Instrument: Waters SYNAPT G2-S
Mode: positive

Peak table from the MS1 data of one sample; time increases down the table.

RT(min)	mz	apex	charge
4.16	650.249	3.2e3	1
4.16	327.068	3.2e3	-
4.16	824.560	2.9e3	1
4.16	452.277	2.9e3	-
4.16	726.096	2.4e3	-
4.16	845.695	2.2e3	-
4.16	843.678	2.2e3	-
4.16	556.217	2.1e3	-
4.16	737.451	2.0e3	-
4.16	546.294	1.9e3	-
4.16	741.526	1.8e3	-
4.16	386.291	1.7e3	-
4.16	311.256	1.2e3	-
4.16	694.154	1.1e3	-
4.16	575.501	1.1e3	-
4.23	824.549	5.3e3	1
4.23	280.094	5.3e3	-
4.23	487.279	5.0e3	-
4.23	556.280	5.0e3	-
4.23	503.254	4.5e3	-
4.23	563.221	3.5e3	-
4.23	794.507	3.4e3	1
4.23	708.127	3.4e3	1
4.23	506.262	3.3e3	-
4.23	578.319	3.1e3	-
4.23	817.665	2.4e3	-
4.23	564.304	2.2e3	-
4.23	642.358	2.0e3	-
4.23	572.366	1.9e3	-
4.23	499.152	1.8e3	-
4.23	533.342	1.4e3	-
4.23	528.298	1.3e3	-
4.23	515.536	1.3e3	-
4.23	125.071	1.1e3	-
4.23	273.167	1.0e3	-
4.23	742.073	8.8e2	-
4.31	458.471	2.6e3	-
4.31	724.099	2.4e3	-
4.31	166.073	2.1e3	-
4.37	254.118	4.7e3	-
